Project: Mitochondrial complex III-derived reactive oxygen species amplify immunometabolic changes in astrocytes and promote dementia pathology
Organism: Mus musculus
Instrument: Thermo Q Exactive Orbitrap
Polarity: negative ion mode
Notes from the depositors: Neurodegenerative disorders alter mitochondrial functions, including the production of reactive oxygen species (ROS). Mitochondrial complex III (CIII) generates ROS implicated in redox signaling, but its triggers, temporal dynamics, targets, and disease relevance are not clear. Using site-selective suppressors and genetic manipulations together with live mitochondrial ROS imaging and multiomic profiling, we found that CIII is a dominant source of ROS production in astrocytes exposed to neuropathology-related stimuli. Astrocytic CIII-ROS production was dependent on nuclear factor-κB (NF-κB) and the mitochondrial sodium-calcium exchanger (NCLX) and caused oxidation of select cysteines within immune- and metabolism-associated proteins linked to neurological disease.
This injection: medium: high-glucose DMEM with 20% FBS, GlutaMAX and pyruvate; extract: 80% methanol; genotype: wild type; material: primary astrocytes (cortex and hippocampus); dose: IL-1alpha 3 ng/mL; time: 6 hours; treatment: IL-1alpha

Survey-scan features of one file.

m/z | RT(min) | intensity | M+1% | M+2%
408.891 | 14.11 | 2.5e4 | - | -
134.895 | 14.13 | 3.5e5 | - | -
314.880 | 14.13 | 2.7e5 | - | -
252.924 | 14.13 | 2.6e5 | - | -
208.934 | 14.13 | 1.6e5 | - | -
234.913 | 14.13 | 1.4e5 | - | -
195.906 | 14.13 | 1.1e5 | - | -
312.891 | 14.13 | 7.1e4 | - | -
260.975 | 14.13 | 7.1e4 | - | -
210.931 | 14.13 | 6.6e4 | - | -
330.901 | 14.13 | 4.9e4 | - | -
272.924 | 14.13 | 4.6e4 | - | -
256.910 | 14.13 | 4.3e4 | - | -
176.944 | 14.13 | 3.9e4 | - | -
192.911 | 14.13 | 3.8e4 | - | -
570.941 | 14.13 | 3.7e4 | - | -
374.847 | 14.13 | 3.7e4 | - | -
332.890 | 14.13 | 3.4e4 | - | -
296.869 | 14.13 | 3.0e4 | - | -
434.851 | 14.15 | 1.4e5 | - | -
272.883 | 14.15 | 8.0e4 | - | -
175.998 | 14.15 | 7.0e4 | - | -
175.946 | 14.15 | 5.5e4 | - | -
276.895 | 14.15 | 4.4e4 | - | -
475.060 | 14.15 | 3.7e4 | - | -
269.941 | 14.15 | 3.1e4 | - | -
256.917 | 14.15 | 2.8e4 | - | -
286.912 | 14.15 | 2.6e4 | - | -
128.040 | 14.15 | 2.6e4 | - | -
261.073 | 14.18 | 1.7e5 | - | -
271.057 | 14.18 | 1.1e5 | - | -
450.981 | 14.18 | 9.5e4 | - | -
298.919 | 14.18 | 8.1e4 | - | -
387.045 | 14.18 | 7.8e4 | - | -
356.861 | 14.18 | 6.0e4 | - | -
280.909 | 14.18 | 5.5e4 | - | -
316.890 | 14.18 | 3.6e4 | - | -
278.934 | 14.18 | 3.4e4 | - | -
271.930 | 14.18 | 3.2e4 | - | -
143.046 | 14.18 | 3.1e4 | - | -
315.879 | 14.18 | 2.9e4 | - | -
180.030 | 14.18 | 2.8e4 | - | -
235.953 | 14.18 | 2.8e4 | - | -
228.981 | 14.18 | 2.7e4 | - | -
156.925 | 14.18 | 2.6e4 | - | -
472.836 | 14.18 | 2.4e4 | - | -
472.964 | 14.18 | 2.4e4 | - | -
298.931 | 14.20 | 8.3e4 | - | -
410.880 | 14.20 | 4.9e4 | - | -
200.943 | 14.20 | 4.3e4 | - | -
342.966 | 14.20 | 3.5e4 | - | -
374.986 | 14.20 | 2.9e4 | - | -
320.984 | 14.20 | 2.8e4 | - | -
238.910 | 14.20 | 2.8e4 | - | -
205.035 | 14.22 | 1.5e5 | - | -
154.928 | 14.22 | 8.0e4 | - | -
535.084 | 14.22 | 7.9e4 | 51 | -
135.895 | 14.22 | 4.0e4 | - | -
418.877 | 14.22 | 3.2e4 | - | -
159.965 | 14.22 | 2.6e4 | - | -
247.057 | 14.24 | 2.3e5 | - | -
186.965 | 14.24 | 9.1e4 | - | -
457.050 | 14.24 | 9.0e4 | - | -
228.921 | 14.24 | 5.8e4 | - | -
139.040 | 14.24 | 4.3e4 | - | -
358.940 | 14.24 | 4.1e4 | - | -
308.057 | 14.24 | 3.2e4 | - | -
246.949 | 14.24 | 3.0e4 | - | -
320.972 | 14.24 | 2.8e4 | - | -
352.968 | 14.26 | 2.5e5 | - | -
322.929 | 14.26 | 2.0e5 | - | -
229.046 | 14.26 | 6.6e4 | - | -
166.966 | 14.26 | 4.6e4 | - | -
400.906 | 14.26 | 3.3e4 | - | -
88.988 | 14.28 | 3.5e5 | - | -
263.958 | 14.28 | 6.4e4 | - | -
387.034 | 14.28 | 5.2e4 | - | -
384.910 | 14.28 | 4.6e4 | - | -
349.938 | 14.28 | 2.5e4 | - | -
286.934 | 14.31 | 5.5e4 | - | -
245.951 | 14.31 | 4.1e4 | - | -
210.972 | 14.31 | 2.5e4 | - | -
214.981 | 14.31 | 2.4e4 | - | -
376.913 | 14.33 | 6.5e4 | - | -
156.936 | 14.33 | 5.0e4 | - | -
96.956 | 14.33 | 4.1e4 | - | -
201.021 | 14.33 | 4.0e4 | - | -
288.950 | 14.33 | 3.5e4 | - | -
248.965 | 14.33 | 2.9e4 | - | -
148.964 | 14.35 | 2.0e5 | - | -
300.950 | 14.35 | 1.8e5 | 26 | -
394.924 | 14.35 | 1.8e5 | - | -
314.894 | 14.35 | 1.7e5 | - | -
246.941 | 14.35 | 1.4e5 | - | -
624.888 | 14.35 | 7.7e4 | - | -
114.936 | 14.35 | 4.6e4 | - | -
188.957 | 14.35 | 3.4e4 | - | -
256.970 | 14.35 | 3.4e4 | - | -
276.927 | 14.37 | 7.6e4 | - | -
138.980 | 14.37 | 6.6e4 | - | -
586.933 | 14.37 | 6.2e4 | - | -
412.860 | 14.37 | 5.8e4 | - | -
198.908 | 14.37 | 4.5e4 | - | -
344.877 | 14.37 | 3.6e4 | - | -
100.986 | 14.37 | 2.4e4 | - | -
324.909 | 14.39 | 2.2e5 | - | -
442.016 | 14.39 | 1.0e5 | - | -
246.932 | 14.39 | 9.0e4 | - | -
267.900 | 14.39 | 6.6e4 | - | -
286.924 | 14.39 | 6.2e4 | - | -
306.898 | 14.39 | 4.9e4 | - | -
274.964 | 14.39 | 4.6e4 | - | -
82.041 | 14.39 | 4.2e4 | - | -
504.944 | 14.39 | 4.0e4 | - | -
553.916 | 14.39 | 3.9e4 | - | -
702.879 | 14.39 | 3.4e4 | - | -
96.965 | 14.39 | 3.1e4 | - | -
178.930 | 14.39 | 3.0e4 | - | -
193.071 | 14.39 | 2.9e4 | - | -
186.041 | 14.39 | 2.6e4 | - | -
96.987 | 14.39 | 2.4e4 | - | -
178.922 | 14.41 | 8.7e4 | - | -
722.861 | 14.41 | 6.5e4 | - | -
253.462 | 14.41 | 3.2e4 | - | -
145.025 | 14.41 | 2.5e4 | - | -
159.102 | 14.41 | 2.4e4 | - | -
252.960 | 14.43 | 3.2e5 | - | -
602.904 | 14.43 | 2.6e5 | - | -
269.950 | 14.43 | 1.1e5 | 19 | -
96.956 | 14.43 | 9.9e4 | - | -
342.919 | 14.43 | 8.6e4 | - | -
178.963 | 14.43 | 5.2e4 | - | -
187.025 | 14.43 | 4.1e4 | - | -
194.998 | 14.43 | 3.5e4 | - | -
587.934 | 14.43 | 2.8e4 | - | -
213.186 | 14.43 | 2.8e4 | - | -
149.994 | 14.43 | 2.6e4 | - | -
145.087 | 14.43 | 2.6e4 | - | -
370.968 | 14.43 | 2.5e4 | - | -
402.994 | 14.45 | 3.4e5 | 11 | -
194.918 | 14.45 | 2.3e5 | - | -
282.970 | 14.45 | 1.9e5 | 21 | -
700.881 | 14.45 | 1.7e5 | 22 | -
270.948 | 14.45 | 5.4e4 | - | -
604.899 | 14.45 | 4.7e4 | - | -
275.016 | 14.45 | 4.6e4 | - | -
299.955 | 14.45 | 4.2e4 | - | -
798.852 | 14.45 | 3.9e4 | - | -
273.002 | 14.45 | 2.9e4 | - | -
181.062 | 14.45 | 2.5e4 | - | -
196.941 | 14.45 | 2.5e4 | - | -
178.950 | 14.47 | 1.3e5 | - | -
141.019 | 14.47 | 9.9e4 | - | -
314.864 | 14.47 | 9.4e4 | - | -
276.842 | 14.47 | 7.8e4 | - | -
197.885 | 14.47 | 6.9e4 | - | -
238.972 | 14.47 | 5.7e4 | - | -
820.826 | 14.47 | 5.0e4 | - | -
368.968 | 14.47 | 4.2e4 | - | -
198.927 | 14.47 | 4.1e4 | - | -
580.928 | 14.47 | 3.8e4 | - | -
79.957 | 14.47 | 3.5e4 | - | -
149.035 | 14.47 | 3.1e4 | - | -
316.871 | 14.47 | 3.1e4 | - | -
392.903 | 14.47 | 2.9e4 | - | -
197.922 | 14.47 | 2.6e4 | - | -
338.853 | 14.47 | 2.4e4 | - | -
176.917 | 14.50 | 3.2e5 | - | -
314.875 | 14.50 | 1.5e5 | - | -
97.959 | 14.50 | 1.5e5 | - | -
336.858 | 14.50 | 1.5e5 | - | -
254.894 | 14.50 | 9.8e4 | - | -
232.883 | 14.50 | 8.5e4 | - | -
259.839 | 14.50 | 5.7e4 | - | -
603.902 | 14.50 | 5.5e4 | - | -
276.918 | 14.50 | 5.0e4 | - | -
412.840 | 14.50 | 4.4e4 | - | -
236.883 | 14.50 | 4.4e4 | - | -
334.870 | 14.50 | 3.8e4 | - | -
284.949 | 14.50 | 3.6e4 | - | -
414.837 | 14.50 | 3.5e4 | - | -
178.912 | 14.50 | 3.4e4 | - | -
294.862 | 14.50 | 3.4e4 | - | -
150.002 | 14.50 | 2.9e4 | - | -
238.891 | 14.50 | 2.7e4 | - | -
103.004 | 14.50 | 2.7e4 | - | -
218.905 | 14.52 | 1.2e5 | - | -
412.850 | 14.52 | 8.4e4 | - | -
336.867 | 14.52 | 8.0e4 | - | -
158.910 | 14.52 | 6.4e4 | - | -
218.914 | 14.52 | 3.1e4 | - | -
178.044 | 14.52 | 2.9e4 | - | -
262.093 | 14.52 | 2.9e4 | - | -
143.054 | 14.52 | 2.6e4 | - | -
218.944 | 14.54 | 1.1e5 | - | -
118.942 | 14.54 | 1.0e5 | - | -
175.937 | 14.54 | 7.1e4 | - | -
434.832 | 14.54 | 4.6e4 | - | -
236.893 | 14.54 | 3.1e4 | - | -
101.036 | 14.54 | 2.9e4 | - | -
